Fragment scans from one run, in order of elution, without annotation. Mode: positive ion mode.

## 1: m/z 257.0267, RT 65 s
# m/z (Th), relative abundance
134.9557, 68
143.1448, 13
176.9522, 14
178.9458, 100
179.9502, 16
180.9400, 27
180.9831, 16
189.1632, 18
196.9566, 60
198.9595, 18

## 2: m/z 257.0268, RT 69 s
# m/z (Th), relative abundance
123.0815, 7
134.9552, 42
152.9524, 8
162.9734, 7
176.9492, 15
178.9445, 100
180.9423, 9
189.1662, 7
190.1660, 10
196.9561, 32

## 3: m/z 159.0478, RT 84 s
# m/z (Th), relative abundance
97.9942, 64
98.9919, 14
106.9991, 91
107.9955, 18
116.0049, 100
117.0037, 31
125.0083, 18
137.0015, 63
146.0053, 43
147.0049, 38

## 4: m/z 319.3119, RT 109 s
# m/z (Th), relative abundance
138.0000, 11
162.9725, 96
164.9715, 17
180.9822, 45
206.0077, 11
213.9651, 11
240.9867, 100
258.9957, 23
280.0452, 11
317.1674, 11

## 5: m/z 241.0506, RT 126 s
# m/z (Th), relative abundance
156.0449, 6
162.9729, 100
163.9752, 10
164.9774, 12
175.8968, 5
180.9837, 19
187.9995, 6
190.9739, 5
201.9753, 7
232.0962, 7

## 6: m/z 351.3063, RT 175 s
# m/z (Th), relative abundance
159.0644, 15
160.0723, 15
195.0623, 15
218.0711, 14
229.1594, 24
238.1157, 16
255.0953, 15
331.1889, 18
335.1248, 15
349.1953, 100

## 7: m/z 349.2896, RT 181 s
# m/z (Th), relative abundance
111.0451, 29
136.1248, 26
142.1255, 25
147.1143, 42
201.1273, 30
225.1290, 24
245.1175, 25
329.1059, 29
331.1883, 39
347.1835, 100

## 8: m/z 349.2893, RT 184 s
# m/z (Th), relative abundance
177.1657, 19
189.1239, 12
218.0857, 14
261.1285, 13
304.1017, 13
331.1856, 100
332.1903, 27
343.0796, 12
346.2490, 12
347.1837, 38

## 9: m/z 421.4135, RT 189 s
# m/z (Th), relative abundance
99.0942, 7
232.1116, 8
232.9156, 7
249.0772, 8
343.3193, 8
362.2290, 100
363.2310, 25
379.1471, 12
383.1715, 8
405.2167, 8

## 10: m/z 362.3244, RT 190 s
# m/z (Th), relative abundance
183.1152, 11
231.0909, 14
238.1180, 51
239.0892, 16
250.1080, 11
278.1523, 18
279.1184, 63
303.2069, 14
319.1497, 100
347.1836, 48

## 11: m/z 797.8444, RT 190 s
# m/z (Th), relative abundance
224.1984, 13
308.2205, 80
309.2282, 17
340.2474, 55
341.2494, 18
362.2276, 14
399.3191, 100
400.3231, 40
401.3242, 13
421.3010, 13

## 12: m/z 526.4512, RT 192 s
# m/z (Th), relative abundance
151.0058, 26
165.0596, 27
184.0737, 100
199.1489, 36
200.1300, 26
236.1445, 25
341.1546, 25
477.6918, 29
508.3296, 44
524.3068, 41

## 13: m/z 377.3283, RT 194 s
# m/z (Th), relative abundance
144.0941, 19
163.1201, 21
223.0941, 26
244.1032, 19
262.1089, 18
279.1529, 18
330.1700, 20
347.1750, 31
375.1774, 23
375.2132, 100

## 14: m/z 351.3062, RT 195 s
# m/z (Th), relative abundance
257.1874, 5
265.1021, 6
287.2049, 5
315.1924, 7
329.1422, 4
331.1851, 8
333.2030, 42
334.2070, 11
335.2086, 6
349.1983, 100

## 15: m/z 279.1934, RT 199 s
# m/z (Th), relative abundance
162.9676, 15
195.1012, 9
203.1037, 100
204.1046, 23
226.1662, 9
230.0699, 9
258.7245, 11
265.0833, 9
272.1505, 8
279.1894, 20

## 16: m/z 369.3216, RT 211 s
# m/z (Th), relative abundance
155.0308, 71
198.0879, 16
227.0866, 20
239.0877, 100
267.1210, 18
279.1204, 48
323.1988, 16
349.1956, 26
367.2093, 65
367.2454, 27

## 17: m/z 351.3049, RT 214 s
# m/z (Th), relative abundance
145.1061, 33
160.1403, 32
193.0857, 32
201.0715, 34
217.2023, 32
276.7224, 35
322.1658, 38
333.1953, 36
349.1961, 100
349.2442, 90

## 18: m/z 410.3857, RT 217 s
# m/z (Th), relative abundance
187.0945, 14
197.1897, 14
198.1941, 18
262.1665, 14
271.1719, 29
280.1772, 33
383.2638, 71
393.1702, 16
401.2722, 18
408.2345, 100

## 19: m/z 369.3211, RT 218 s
# m/z (Th), relative abundance
126.0261, 4
155.0324, 10
237.1068, 4
239.0884, 100
240.0931, 9
295.1848, 4
331.1671, 4
343.1753, 4
351.2126, 4
367.2098, 13

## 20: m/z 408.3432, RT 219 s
# m/z (Th), relative abundance
122.0947, 71
223.1272, 80
235.1322, 88
237.1064, 66
253.1540, 83
271.1687, 100
328.1428, 62
347.1546, 71
367.0639, 61
405.2325, 72

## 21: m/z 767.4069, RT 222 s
# m/z (Th), relative abundance
553.2465, 27
554.2504, 48
556.2140, 100
557.2183, 30
600.2322, 16
685.2296, 22
687.2455, 100
688.2538, 68
689.2543, 42
690.2444, 19

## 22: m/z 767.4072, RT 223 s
# m/z (Th), relative abundance
525.2515, 16
553.2458, 21
554.2499, 32
556.2151, 38
557.2161, 16
611.2455, 14
685.2280, 13
687.2491, 100
688.2499, 59
689.2490, 21

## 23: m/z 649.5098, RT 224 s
# m/z (Th), relative abundance
161.0983, 64
309.1793, 67
311.2157, 69
312.2173, 67
359.2566, 63
436.7851, 63
487.2931, 100
573.2231, 72
631.3732, 67
639.9111, 78

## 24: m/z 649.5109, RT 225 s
# m/z (Th), relative abundance
311.2202, 44
329.0011, 43
333.1573, 40
429.1426, 41
487.2865, 100
488.2901, 70
499.3048, 42
569.2082, 54
570.2344, 41
647.2816, 48

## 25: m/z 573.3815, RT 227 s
# m/z (Th), relative abundance
253.2129, 54
270.9821, 42
311.2132, 100
349.2379, 49
431.1852, 39
453.6744, 38
498.7491, 45
517.2789, 48
571.3076, 69
571.3458, 82

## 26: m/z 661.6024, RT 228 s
# m/z (Th), relative abundance
164.1022, 35
263.1195, 36
307.1485, 39
447.1419, 34
544.0630, 35
567.2028, 34
572.2599, 40
599.2421, 52
659.2697, 100
659.3833, 36

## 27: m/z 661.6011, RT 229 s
# m/z (Th), relative abundance
259.1499, 40
322.1415, 32
331.1843, 32
333.1982, 35
334.2125, 36
349.1936, 40
351.2098, 36
492.4678, 33
583.1781, 52
659.2697, 100

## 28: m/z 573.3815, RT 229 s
# m/z (Th), relative abundance
165.1281, 45
260.1952, 55
270.9873, 100
320.2253, 45
331.2278, 44
402.1459, 46
408.1211, 46
416.1187, 47
434.2188, 45
482.8235, 54

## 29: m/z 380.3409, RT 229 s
# m/z (Th), relative abundance
141.0504, 65
211.1019, 73
275.1023, 63
281.1599, 67
299.1823, 79
312.1974, 100
333.1965, 91
333.2260, 63
343.6617, 62
378.1944, 70

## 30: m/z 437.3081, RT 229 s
# m/z (Th), relative abundance
150.0122, 92
177.1575, 85
203.1133, 94
225.1019, 83
239.1388, 100
305.1749, 83
358.0544, 85
371.1768, 100
398.6860, 85
402.4612, 94

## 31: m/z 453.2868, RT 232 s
# m/z (Th), relative abundance
145.0989, 92
186.0077, 80
201.0742, 98
236.1516, 80
310.1166, 88
322.1443, 92
326.1313, 100
338.7922, 82
371.1850, 80
396.0965, 86

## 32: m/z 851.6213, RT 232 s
# m/z (Th), relative abundance
285.3108, 4
333.2556, 3
426.1147, 3
437.1934, 100
438.1936, 25
439.1974, 5
453.1678, 4
552.2596, 3
567.2164, 6
568.2113, 4

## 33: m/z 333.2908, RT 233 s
# m/z (Th), relative abundance
123.0773, 24
143.9173, 27
168.8336, 24
212.9942, 27
265.0321, 23
270.0276, 23
285.1797, 24
293.1408, 23
315.1947, 68
331.1872, 100

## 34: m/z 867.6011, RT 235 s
# m/z (Th), relative abundance
239.1915, 2
367.0223, 2
437.1960, 7
438.1341, 3
453.1674, 100
453.2810, 2
454.1703, 24
455.1698, 19
456.1638, 5
567.2294, 2

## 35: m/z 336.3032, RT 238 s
# m/z (Th), relative abundance
167.0829, 24
197.9722, 26
224.0797, 25
257.9788, 37
258.2812, 42
259.2833, 23
297.1965, 29
317.2092, 100
318.2115, 27
334.2065, 44

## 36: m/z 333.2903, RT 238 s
# m/z (Th), relative abundance
142.0972, 15
165.0726, 15
186.8991, 14
255.1696, 13
275.1592, 14
282.2108, 12
307.1562, 12
316.2013, 18
317.2065, 55
331.1860, 100

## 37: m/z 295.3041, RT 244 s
# m/z (Th), relative abundance
95.0866, 74
109.1000, 48
123.1155, 42
139.1146, 44
149.1268, 39
160.1312, 41
225.1472, 41
253.1768, 39
293.2081, 100
293.2387, 62

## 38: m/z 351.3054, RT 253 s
# m/z (Th), relative abundance
98.9873, 7
135.0754, 8
153.0890, 7
208.1065, 7
211.0975, 11
222.1225, 100
223.1252, 19
263.1269, 26
279.1904, 7
349.1786, 11

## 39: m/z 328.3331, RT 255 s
# m/z (Th), relative abundance
121.1052, 12
143.1093, 12
189.1621, 15
207.1744, 12
245.1924, 12
250.2146, 37
265.2104, 9
285.2773, 12
296.2203, 100
314.1840, 10

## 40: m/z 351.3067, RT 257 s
# m/z (Th), relative abundance
222.1236, 42
223.0972, 20
239.1606, 16
254.1127, 13
263.1250, 100
264.1312, 14
305.2037, 14
333.2001, 13
334.2104, 14
349.1902, 15

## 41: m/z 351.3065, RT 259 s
# m/z (Th), relative abundance
211.0952, 16
222.1227, 61
223.0928, 36
262.1188, 16
263.1259, 100
264.1278, 29
305.2083, 16
333.1982, 33
349.1831, 25
349.1914, 22

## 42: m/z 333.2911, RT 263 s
# m/z (Th), relative abundance
105.0662, 60
220.1444, 63
257.9813, 78
268.1260, 80
285.2737, 66
299.1658, 74
304.2057, 75
315.1907, 89
317.2051, 64
331.1920, 100

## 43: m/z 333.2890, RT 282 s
# m/z (Th), relative abundance
154.0800, 44
268.0998, 100
275.1356, 48
287.1963, 74
291.1176, 61
293.0963, 47
299.1945, 50
299.8935, 48
311.3474, 44
315.1860, 46

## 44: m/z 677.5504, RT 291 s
# m/z (Th), relative abundance
95.0870, 20
404.9203, 17
515.3203, 100
516.3193, 26
563.2251, 17
596.2495, 25
601.2628, 19
644.3183, 17
674.3654, 24
675.4567, 20

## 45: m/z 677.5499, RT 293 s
# m/z (Th), relative abundance
121.1009, 20
264.9642, 20
372.1326, 22
515.3215, 100
516.3214, 35
595.2418, 21
674.2617, 23
674.3544, 36
674.9371, 23
675.2463, 26

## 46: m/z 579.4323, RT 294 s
# m/z (Th), relative abundance
133.0273, 6
230.9949, 9
233.1222, 6
238.1525, 7
272.9487, 6
275.2051, 6
308.3427, 6
353.2654, 100
354.2696, 26
561.2695, 11

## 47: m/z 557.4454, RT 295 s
# m/z (Th), relative abundance
239.2368, 45
240.2358, 9
313.2729, 100
314.2755, 20
315.2814, 12
331.2830, 41
332.2862, 25
465.2487, 8
539.2800, 9
555.2755, 7

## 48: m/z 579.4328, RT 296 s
# m/z (Th), relative abundance
149.0197, 3
180.8982, 3
249.0027, 6
341.0510, 7
353.2650, 100
354.2706, 16
355.2893, 5
546.4053, 4
561.2695, 4
563.2827, 4

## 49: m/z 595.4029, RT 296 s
# m/z (Th), relative abundance
110.9843, 25
182.9946, 34
222.9552, 35
264.9686, 39
282.9789, 100
295.1919, 32
300.9858, 31
301.0215, 26
357.0061, 35
360.1325, 24

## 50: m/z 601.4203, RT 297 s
# m/z (Th), relative abundance
198.9666, 19
270.9854, 100
271.9920, 17
288.9979, 27
343.0687, 17
458.8687, 19
575.1640, 17
582.2528, 17
598.7982, 18
599.2469, 27

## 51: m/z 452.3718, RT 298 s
# m/z (Th), relative abundance
61.0005, 48
167.0262, 41
277.1494, 40
278.2467, 85
310.2744, 59
338.2700, 67
351.1255, 100
387.1469, 80
405.1709, 59
410.1628, 55

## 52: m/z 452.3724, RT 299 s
# m/z (Th), relative abundance
116.0850, 64
149.0951, 60
200.0514, 56
218.0564, 57
278.2466, 89
310.2694, 100
351.1288, 54
369.1386, 53
387.1465, 65
428.1711, 73

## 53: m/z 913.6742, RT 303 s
# m/z (Th), relative abundance
353.2593, 21
455.2825, 8
492.2080, 8
520.2386, 11
538.1485, 9
599.2362, 12
599.2731, 8
601.2609, 100
602.2662, 18
603.2675, 18

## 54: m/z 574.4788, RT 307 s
# m/z (Th), relative abundance
143.0925, 20
236.0842, 23
262.2407, 20
311.9200, 19
313.2696, 100
331.2805, 28
332.2888, 29
353.2657, 81
362.2120, 19
500.1813, 22

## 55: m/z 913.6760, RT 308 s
# m/z (Th), relative abundance
158.9691, 8
299.1054, 9
323.0558, 9
357.1409, 8
579.2850, 16
601.2611, 100
602.2632, 44
603.2676, 19
604.2807, 14
710.1530, 9

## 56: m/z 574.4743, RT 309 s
# m/z (Th), relative abundance
110.1037, 23
115.0348, 24
157.0483, 38
201.0715, 27
313.2692, 46
331.2842, 44
332.2913, 29
334.6848, 24
353.2660, 100
458.6515, 24

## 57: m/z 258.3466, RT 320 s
# m/z (Th), relative abundance
98.9061, 50
127.0759, 50
160.0873, 49
169.9809, 52
195.9943, 57
197.0570, 57
208.1839, 53
221.0014, 50
253.2300, 68
256.2646, 100

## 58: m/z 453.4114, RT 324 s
# m/z (Th), relative abundance
196.0109, 81
211.0444, 83
359.2493, 81
387.1522, 90
388.1586, 86
390.3084, 95
394.0438, 97
429.1758, 84
432.7197, 98
434.1157, 100

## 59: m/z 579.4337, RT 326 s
# m/z (Th), relative abundance
104.9602, 13
139.0704, 12
230.9905, 19
278.1076, 12
331.2863, 12
353.2631, 100
354.2682, 14
418.1148, 13
565.3334, 13
574.9254, 16

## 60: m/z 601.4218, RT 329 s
# m/z (Th), relative abundance
201.0235, 87
287.1960, 82
288.0092, 89
379.2773, 100
475.6721, 93
534.6602, 84
549.3627, 86
549.4047, 84
565.9059, 98
592.8098, 84

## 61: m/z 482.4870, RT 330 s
# m/z (Th), relative abundance
104.1075, 47
184.0735, 100
215.0842, 19
236.1485, 18
245.0676, 20
313.2738, 37
314.2698, 23
389.0555, 21
397.0592, 18
418.0656, 20

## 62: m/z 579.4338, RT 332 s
# m/z (Th), relative abundance
83.9295, 45
143.0569, 45
320.1902, 45
339.2892, 51
353.2736, 100
354.2659, 69
357.2991, 53
413.6714, 45
559.3732, 69
576.4451, 45

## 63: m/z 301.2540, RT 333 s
# m/z (Th), relative abundance
61.8989, 67
147.1168, 57
161.0530, 60
210.7642, 83
211.1225, 67
219.1095, 76
258.2752, 100
289.2329, 71
299.1690, 71
299.1947, 56

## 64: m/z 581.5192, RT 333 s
# m/z (Th), relative abundance
163.1557, 23
171.0644, 22
233.1507, 22
279.1870, 58
283.2726, 30
292.2592, 25
301.1745, 48
353.2648, 83
357.3007, 27
579.2832, 100

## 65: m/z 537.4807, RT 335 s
# m/z (Th), relative abundance
133.0984, 5
279.1924, 100
280.1953, 22
281.1953, 5
352.2877, 7
373.1617, 6
394.1505, 5
458.2251, 5
498.5273, 5
535.3280, 6

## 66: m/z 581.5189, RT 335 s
# m/z (Th), relative abundance
157.0481, 27
283.2609, 24
302.1846, 27
339.2923, 90
353.1733, 23
353.2602, 100
357.2998, 44
542.2781, 25
579.2823, 99
579.3627, 59

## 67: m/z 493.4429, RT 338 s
# m/z (Th), relative abundance
287.0946, 79
288.9224, 94
293.1781, 70
311.0877, 73
354.2008, 78
419.1837, 73
442.1912, 79
478.3313, 70
490.3338, 79
491.3362, 100

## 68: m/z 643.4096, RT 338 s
# m/z (Th), relative abundance
386.1448, 50
439.2216, 43
469.1886, 100
483.2147, 45
508.8827, 40
545.1870, 43
553.3990, 40
556.2200, 64
586.0320, 42
601.2653, 54

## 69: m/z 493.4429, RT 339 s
# m/z (Th), relative abundance
121.1073, 65
143.0687, 65
288.9229, 100
306.2148, 66
392.2604, 58
401.1613, 83
420.2245, 75
464.5073, 60
490.3368, 78
491.7223, 98

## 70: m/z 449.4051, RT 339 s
# m/z (Th), relative abundance
142.0685, 78
188.0648, 76
241.0783, 74
283.1314, 100
290.1199, 78
337.1584, 100
384.0403, 76
385.1640, 97
411.2264, 76
433.7757, 78

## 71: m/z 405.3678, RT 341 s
# m/z (Th), relative abundance
140.9136, 65
153.0495, 67
235.0491, 63
251.9461, 100
304.1087, 76
317.1381, 86
331.1269, 68
342.0926, 66
352.7062, 68
354.1950, 73

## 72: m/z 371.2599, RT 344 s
# m/z (Th), relative abundance
205.1281, 55
231.1093, 72
237.1557, 57
279.2435, 62
312.0819, 63
316.1868, 57
327.1974, 100
345.2007, 71
353.2683, 74
369.2260, 78

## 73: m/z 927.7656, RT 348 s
# m/z (Th), relative abundance
184.0753, 78
428.1215, 58
589.2953, 100
602.2748, 79
707.4246, 59
814.4755, 63
830.4413, 78
848.1896, 64
884.1545, 64
923.0230, 80

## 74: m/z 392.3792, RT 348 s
# m/z (Th), relative abundance
119.0883, 45
131.0884, 57
150.0271, 45
169.0845, 58
180.9785, 54
279.2038, 52
333.8771, 47
349.1826, 63
361.7013, 59
390.2560, 100

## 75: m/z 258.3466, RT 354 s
# m/z (Th), relative abundance
113.0924, 45
133.0997, 50
144.0629, 37
165.1696, 39
189.1606, 82
190.1644, 58
207.1719, 61
208.1742, 48
256.2589, 47
256.2995, 100

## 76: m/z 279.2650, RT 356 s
# m/z (Th), relative abundance
51.9479, 33
121.0986, 43
122.0002, 34
149.0980, 25
161.0959, 25
195.9191, 29
207.1431, 30
221.2174, 29
247.1699, 35
277.1759, 100

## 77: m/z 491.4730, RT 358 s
# m/z (Th), relative abundance
161.1339, 28
365.1457, 52
383.1600, 100
401.1687, 56
406.1749, 35
419.1755, 44
424.1848, 31
442.1908, 52
443.1971, 36
489.3361, 31

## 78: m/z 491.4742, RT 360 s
# m/z (Th), relative abundance
288.9267, 37
365.1449, 68
383.1546, 90
392.2718, 78
401.1652, 77
406.1788, 40
420.1844, 44
424.1833, 44
442.1964, 100
463.0977, 39

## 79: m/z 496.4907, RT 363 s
# m/z (Th), relative abundance
226.9438, 43
322.3051, 35
383.1564, 34
386.0826, 32
393.3019, 66
409.2945, 100
410.2943, 46
455.2360, 41
460.0885, 32
493.3498, 51

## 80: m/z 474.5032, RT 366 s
# m/z (Th), relative abundance
236.1487, 100
237.1524, 23
291.1071, 9
303.0687, 9
354.8431, 9
438.1756, 9
451.1398, 15
456.3679, 52
457.3719, 14
458.3871, 14

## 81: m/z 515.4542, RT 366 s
# m/z (Th), relative abundance
134.0943, 82
162.9930, 86
226.9029, 86
260.1089, 92
371.1965, 94
397.1743, 96
467.3422, 92
478.2271, 90
484.2637, 86
486.2712, 100

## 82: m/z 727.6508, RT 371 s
# m/z (Th), relative abundance
184.0708, 76
189.1607, 79
220.9305, 73
256.1960, 100
349.2434, 86
388.9850, 84
420.1759, 73
539.5944, 82
627.3358, 74
637.2773, 74

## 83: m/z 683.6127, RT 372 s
# m/z (Th), relative abundance
132.9883, 70
158.9615, 70
332.2213, 87
446.3811, 100
537.2813, 98
580.9811, 92
596.7842, 73
630.8692, 78
636.1677, 75
643.7986, 73

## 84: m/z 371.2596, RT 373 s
# m/z (Th), relative abundance
189.1643, 21
261.9382, 19
279.2104, 20
286.3235, 20
292.2585, 59
327.1967, 39
338.2674, 100
339.2712, 81
346.2137, 40
369.2301, 23

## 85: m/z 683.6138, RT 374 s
# m/z (Th), relative abundance
141.0531, 70
279.2204, 70
331.1778, 75
381.1103, 88
434.4355, 91
445.0877, 72
525.2204, 77
598.2366, 100
606.7415, 89
622.7299, 86

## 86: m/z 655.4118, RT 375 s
# m/z (Th), relative abundance
371.1520, 18
491.4583, 14
509.2227, 19
510.2172, 15
519.2020, 27
521.1715, 19
568.2330, 100
569.2293, 65
581.2050, 27
592.0885, 14

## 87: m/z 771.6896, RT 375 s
# m/z (Th), relative abundance
243.9385, 86
567.8153, 86
567.9054, 75
573.1760, 82
642.7037, 81
673.5991, 89
680.4849, 84
752.4080, 77
767.5303, 81
768.4843, 100

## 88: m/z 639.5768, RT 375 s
# m/z (Th), relative abundance
184.0753, 69
191.1445, 82
214.1167, 79
277.2158, 70
301.1736, 65
441.2133, 73
505.2453, 83
559.1155, 100
568.3180, 66
637.2273, 68

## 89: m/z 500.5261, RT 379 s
# m/z (Th), relative abundance
226.9488, 54
236.1492, 100
313.2677, 22
354.2411, 27
386.2677, 25
401.1657, 29
426.1641, 21
438.3924, 21
472.3194, 21
482.3818, 71

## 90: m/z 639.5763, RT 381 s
# m/z (Th), relative abundance
143.1188, 59
150.1976, 58
289.0907, 58
324.2559, 100
334.6956, 56
341.1365, 64
474.3234, 60
525.2520, 56
554.2991, 61
632.7582, 59

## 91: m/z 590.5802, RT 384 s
# m/z (Th), relative abundance
168.0694, 64
189.1335, 61
230.1244, 68
291.2262, 62
314.9287, 68
359.2120, 64
380.8540, 63
427.3933, 62
469.6725, 62
588.3975, 100

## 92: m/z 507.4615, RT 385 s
# m/z (Th), relative abundance
75.8994, 17
218.0740, 17
266.0632, 16
313.2746, 16
331.2899, 18
370.2847, 18
401.1576, 19
467.2003, 20
485.3590, 17
505.3628, 100

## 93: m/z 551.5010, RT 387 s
# m/z (Th), relative abundance
127.0759, 50
199.0967, 56
240.1402, 52
259.1131, 54
293.0931, 52
319.1906, 49
328.7055, 61
393.8900, 52
465.2444, 100
476.6707, 49

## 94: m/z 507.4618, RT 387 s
# m/z (Th), relative abundance
260.2020, 18
313.2716, 20
314.2775, 27
366.1536, 17
379.1510, 18
394.2865, 19
403.2206, 20
421.2172, 63
440.8536, 19
505.3634, 100

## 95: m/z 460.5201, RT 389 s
# m/z (Th), relative abundance
135.0545, 82
188.0677, 82
199.0929, 90
200.0908, 92
235.0309, 90
278.9078, 100
309.0279, 77
317.1888, 88
429.2255, 83
458.1827, 87

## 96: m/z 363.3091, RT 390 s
# m/z (Th), relative abundance
124.0505, 47
157.0682, 62
184.8536, 52
195.1012, 47
214.1574, 51
226.9525, 73
234.1014, 50
275.0953, 46
286.3114, 100
361.2383, 76

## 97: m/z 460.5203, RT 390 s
# m/z (Th), relative abundance
129.0529, 65
140.0741, 72
237.0883, 57
252.1673, 57
252.2716, 68
284.0587, 66
310.3129, 58
315.1745, 100
346.8825, 57
378.1909, 85

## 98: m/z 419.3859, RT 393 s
# m/z (Th), relative abundance
133.1031, 42
163.1507, 52
171.0645, 47
231.1337, 45
293.1391, 79
294.1340, 47
331.2321, 56
333.1653, 100
374.2353, 42
417.2894, 42

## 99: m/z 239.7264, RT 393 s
# m/z (Th), relative abundance
137.0761, 51
154.1099, 44
160.0975, 44
165.1032, 73
179.1391, 57
182.0815, 71
196.1003, 51
204.1245, 47
218.1289, 64
225.1452, 100

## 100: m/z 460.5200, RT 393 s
# m/z (Th), relative abundance
179.8802, 69
244.1862, 86
288.9218, 79
315.1865, 65
337.1661, 72
361.0925, 63
364.0704, 70
370.1395, 90
419.1772, 100
440.1482, 62

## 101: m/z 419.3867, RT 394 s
# m/z (Th), relative abundance
154.9509, 72
251.9495, 65
272.1540, 63
285.1161, 71
291.1753, 67
293.1352, 88
295.1966, 100
300.9286, 82
355.1359, 76
386.2628, 73

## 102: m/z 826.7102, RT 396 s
# m/z (Th), relative abundance
130.0696, 62
148.0327, 74
226.9492, 100
240.8898, 64
285.2534, 66
449.1992, 65
449.2313, 66
520.1066, 73
675.7894, 65
742.3600, 65

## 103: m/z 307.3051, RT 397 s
# m/z (Th), relative abundance
95.0869, 39
119.0815, 41
207.0826, 35
223.2042, 43
235.1250, 41
238.9572, 38
258.1386, 40
288.2315, 36
305.1602, 94
305.2056, 100

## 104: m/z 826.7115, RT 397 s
# m/z (Th), relative abundance
158.9637, 82
235.1310, 71
288.1538, 76
552.8555, 76
560.8798, 94
635.3386, 74
704.3947, 76
708.4237, 83
764.4926, 100
808.4859, 83

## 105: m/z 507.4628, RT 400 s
# m/z (Th), relative abundance
249.1807, 76
288.9152, 100
397.1702, 83
418.2202, 83
420.1919, 84
433.1916, 100
478.4662, 75
484.2066, 76
504.8333, 83
505.2670, 86

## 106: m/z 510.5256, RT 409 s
# m/z (Th), relative abundance
151.1158, 57
177.1126, 68
228.1272, 57
229.0779, 62
270.3151, 74
431.7143, 94
469.2492, 59
471.2124, 62
475.3289, 67
507.3307, 100

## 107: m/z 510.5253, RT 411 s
# m/z (Th), relative abundance
184.0719, 23
191.0398, 26
257.2255, 23
335.2125, 24
350.8848, 40
361.1866, 21
371.2155, 21
491.3122, 26
507.3318, 100
508.3297, 29

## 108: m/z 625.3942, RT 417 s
# m/z (Th), relative abundance
349.1684, 26
479.2123, 24
480.2017, 26
493.1852, 43
504.2119, 30
538.2193, 100
539.2214, 38
565.2155, 38
569.2782, 23
623.0117, 37

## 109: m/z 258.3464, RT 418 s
# m/z (Th), relative abundance
61.0798, 45
141.1641, 44
162.9904, 44
167.2165, 46
189.1611, 50
195.1178, 48
209.1064, 41
215.0843, 42
256.2693, 100
256.2980, 42

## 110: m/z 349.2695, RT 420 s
# m/z (Th), relative abundance
148.1224, 47
166.0991, 52
169.1000, 56
195.1150, 40
221.1130, 62
249.9100, 43
261.1440, 100
271.3173, 94
272.2916, 45
301.1734, 58

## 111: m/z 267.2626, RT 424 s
# m/z (Th), relative abundance
95.0832, 80
133.1031, 91
149.1364, 80
156.9161, 100
158.9590, 80
164.9651, 80
170.9942, 91
225.1381, 87
234.1958, 85
243.0567, 96

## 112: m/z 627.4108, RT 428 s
# m/z (Th), relative abundance
349.1854, 61
409.2157, 58
456.3488, 59
468.2099, 66
505.2430, 85
539.2265, 61
540.2349, 67
567.7817, 72
568.2287, 88
625.2647, 100

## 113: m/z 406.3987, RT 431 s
# m/z (Th), relative abundance
151.0939, 74
189.1634, 69
266.7029, 72
300.2108, 86
309.6823, 100
321.0988, 78
335.2491, 72
340.8683, 80
344.1891, 75
363.2581, 72

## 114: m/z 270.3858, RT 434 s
# m/z (Th), relative abundance
135.1168, 76
154.0776, 73
158.9664, 74
163.1491, 71
201.0967, 83
232.7576, 100
240.1049, 74
252.1104, 95
253.1095, 77
253.2109, 71

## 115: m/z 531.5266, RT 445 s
# m/z (Th), relative abundance
154.0900, 75
200.9727, 84
207.1346, 82
287.7459, 92
333.1867, 98
428.8793, 76
436.2536, 84
461.2245, 79
463.1836, 84
529.3207, 100

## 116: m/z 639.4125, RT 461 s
# m/z (Th), relative abundance
493.2230, 65
494.2255, 18
503.2075, 28
535.2341, 14
537.2079, 21
552.2341, 100
553.2349, 34
554.2490, 15
565.2028, 21
566.2107, 13

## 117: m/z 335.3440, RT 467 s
# m/z (Th), relative abundance
95.0482, 45
137.0592, 46
137.9626, 44
170.9212, 43
254.2823, 51
258.2733, 46
300.6971, 46
307.2256, 49
333.1749, 76
333.2435, 100

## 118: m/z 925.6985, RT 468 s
# m/z (Th), relative abundance
168.9525, 10
317.2312, 11
387.0331, 12
550.1650, 10
565.9684, 9
680.0172, 11
765.3555, 10
789.9829, 12
922.0087, 100
923.0130, 23

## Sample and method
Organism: Cyanobacteria
MS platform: maXis
Preparation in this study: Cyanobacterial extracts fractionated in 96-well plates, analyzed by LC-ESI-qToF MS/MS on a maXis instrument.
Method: LC-ESI-qToF MS/MS, maXis
Data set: Cyanobacteria
